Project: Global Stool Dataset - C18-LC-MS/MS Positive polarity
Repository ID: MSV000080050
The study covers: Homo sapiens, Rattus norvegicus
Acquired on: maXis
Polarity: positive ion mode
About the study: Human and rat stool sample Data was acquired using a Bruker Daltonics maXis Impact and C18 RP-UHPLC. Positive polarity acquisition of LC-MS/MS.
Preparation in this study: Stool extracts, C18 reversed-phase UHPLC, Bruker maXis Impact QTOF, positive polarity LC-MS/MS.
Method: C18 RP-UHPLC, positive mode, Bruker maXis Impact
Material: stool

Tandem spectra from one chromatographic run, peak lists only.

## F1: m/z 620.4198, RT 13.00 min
strong (>30%): 393.9753 475.9989 477.9999 540.0120 558.0236 620.4166
medium (5-30%): 274.9431 289.9485 311.9494 331.9550 333.9545 413.9810 415.9751 455.9945

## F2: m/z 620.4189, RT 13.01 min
strong (>30%): 540.0117 620.4202
medium (5-30%): 289.9440 290.9282 331.9569 373.9711 393.9763 413.9788 415.9785 457.9878 475.9997 477.9941 541.0144 558.0234

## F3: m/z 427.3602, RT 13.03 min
strong (>30%): 165.0930
medium (5-30%): 109.1058 137.0965 166.0964 205.1226 355.2687 425.2835
weak (<5%): 161.0944

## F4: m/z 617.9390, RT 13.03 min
strong (>30%): 289.9494 351.9645 393.9785 413.9869 455.9880 476.0034 477.9891 540.0132 558.0280
medium (5-30%): 284.0220 349.2541 349.9737 350.8979 616.3923

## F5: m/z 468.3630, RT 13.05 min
strong (>30%): 468.3625
medium (5-30%): 170.0405 175.0667 186.0187 186.0638 189.1276 203.0285 253.1619 305.2864 335.1461 373.2707 396.2188 405.3794 466.5414

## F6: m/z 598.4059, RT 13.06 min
strong (>30%): 598.4048
medium (5-30%): 107.9704 119.0689 133.0880 188.0712 188.1012 221.0126 289.1674 321.3288 359.2055 383.1060 429.2714 431.2835 461.2777

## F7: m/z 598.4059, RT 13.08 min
strong (>30%): 598.4055
medium (5-30%): 130.0792 133.0844 144.0754 165.0985 219.2079 262.1463 286.1902 312.2856 321.2039 359.8723 401.2315 432.2910 514.1902

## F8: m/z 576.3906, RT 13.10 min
strong (>30%): 576.3896
medium (5-30%): 95.0901 144.0777 163.1469 166.0925 168.0374 169.1007 177.1150 217.0924 219.0665 219.1489 455.3400 482.3790 492.3410

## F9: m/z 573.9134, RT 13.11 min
strong (>30%): 144.0777 175.0784 192.1794 217.0864 333.1908 355.2612 356.2650 369.3609 436.0958 459.2251 482.3778 483.3897 555.4503 571.4166

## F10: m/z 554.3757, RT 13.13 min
strong (>30%): 554.3813
medium (5-30%): 132.9971 144.0777 165.1357 184.1281 195.1196 199.0318 255.0975 266.1876 299.1761 351.2831 411.3033 471.3285 503.4065

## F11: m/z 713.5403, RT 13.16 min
strong (>30%): 413.2697 431.2799 713.5401
medium (5-30%): 323.2606 367.3213 414.2764 429.2638 432.2829 711.4394
weak (<5%): 109.1029 356.2803 368.3279 447.2757 711.5215

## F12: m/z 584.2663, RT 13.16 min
strong (>30%): 299.1411
medium (5-30%): 227.1198 286.1330 287.1369 300.1443 301.1556 584.2681
weak (<5%): 297.1270 302.1575
